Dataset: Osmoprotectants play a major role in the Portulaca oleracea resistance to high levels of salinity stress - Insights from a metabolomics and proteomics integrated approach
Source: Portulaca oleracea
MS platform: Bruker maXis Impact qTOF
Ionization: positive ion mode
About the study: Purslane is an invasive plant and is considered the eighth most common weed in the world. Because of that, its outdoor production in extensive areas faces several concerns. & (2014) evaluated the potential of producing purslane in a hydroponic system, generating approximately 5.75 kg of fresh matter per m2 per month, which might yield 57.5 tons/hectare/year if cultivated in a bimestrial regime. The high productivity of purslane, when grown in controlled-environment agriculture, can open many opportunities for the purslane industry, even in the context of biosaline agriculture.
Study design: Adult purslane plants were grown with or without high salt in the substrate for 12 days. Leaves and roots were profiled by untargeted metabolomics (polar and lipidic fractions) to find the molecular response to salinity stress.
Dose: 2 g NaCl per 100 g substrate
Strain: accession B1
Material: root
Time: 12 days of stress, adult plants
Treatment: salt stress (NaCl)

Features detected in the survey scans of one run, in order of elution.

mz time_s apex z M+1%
550.629 454 7.4e2 - -
760.220 455 8.4e2 - -
955.182 455 9.1e2 - -
913.662 455 8.6e2 - -
327.078 455 8.4e2 - -
662.149 455 7.8e2 - -
368.879 456 8.2e2 - -
874.968 456 9.7e2 - -
894.653 456 7.6e2 - -
419.386 457 1.3e3 - -
691.641 457 1.1e3 - -
337.383 457 1.0e3 - -
316.869 457 9.4e2 - -
867.620 457 8.6e2 - -
414.431 457 9.5e2 - -
758.553 457 8.7e2 - -
690.637 458 1.5e3 - -
489.806 458 1.4e3 - -
297.878 458 1.3e3 - -
299.873 458 7.5e2 - -
706.611 458 1.1e3 - -
435.361 458 1.0e3 - -
509.848 458 1.0e3 - -
513.842 458 8.6e2 - -
436.278 459 1.1e3 - -
816.591 459 9.0e2 3 94
452.394 459 7.6e2 - -
647.459 459 1.2e3 - -
549.475 459 7.7e2 - -
330.175 459 7.4e2 - -
751.536 460 8.7e2 - -
838.599 461 1.2e3 2 83
914.003 461 8.0e2 - -
458.264 461 8.0e2 - -
397.269 461 7.9e2 - -
306.894 461 1.1e3 - -
362.865 461 1.0e3 - -
367.113 461 1.0e3 - -
528.499 461 8.8e2 - -
875.305 461 8.8e2 - -
308.195 462 1.1e3 - -
681.493 462 1.1e3 - -
719.856 462 8.8e2 - -
431.242 462 1.1e3 - -
894.651 463 1.1e3 - -
955.183 463 9.8e2 - -
874.968 463 8.9e2 - -
777.898 463 8.7e2 - -
422.303 463 7.6e2 - -
809.578 463 9.3e2 - -
482.405 464 1.1e3 - -
304.899 464 9.0e2 - -
1012.724 464 8.6e2 - -
344.228 464 1.2e3 - -
425.378 464 9.8e2 - -
642.582 465 1.2e3 - -
378.902 465 1.1e3 - -
477.823 465 8.0e2 - -
991.054 465 7.4e2 - -
836.609 465 9.8e2 - -
954.683 465 8.2e2 - -
723.016 465 7.8e2 - -
1042.248 465 7.8e2 - -
315.156 466 8.0e2 - -
952.692 466 7.6e2 - -
855.289 466 7.5e2 3 108
984.204 466 8.0e2 - -
648.461 466 7.8e2 - -
1222.991 466 7.4e2 - -
324.152 467 1.1e3 - -
758.221 467 9.7e2 - -
468.390 467 9.2e2 - -
797.912 467 7.7e2 - -
464.453 467 8.5e2 - -
430.913 468 1.0e3 - -
739.872 468 8.8e2 - -
549.408 468 8.7e2 - -
438.379 469 9.5e2 - -
495.832 469 9.1e2 - -
550.627 469 7.7e2 - -
664.468 469 7.5e2 - -
388.254 469 9.8e2 - -
526.432 469 9.0e2 - -
595.468 470 1.1e3 - -
574.491 470 9.8e2 - -
300.930 470 8.4e2 - -
913.665 470 9.4e2 - -
720.190 470 9.0e2 - -
810.081 471 1.1e3 - -
642.802 471 1.0e3 - -
371.228 471 1.0e3 - -
378.901 471 9.4e2 - -
897.144 471 8.0e2 - -
1041.747 471 7.8e2 - -
611.442 471 7.8e2 - -
368.425 471 7.4e2 - -
345.136 472 1.0e3 - -
720.526 472 8.9e2 - -
838.599 472 1.0e3 - -
836.606 472 9.1e2 - -
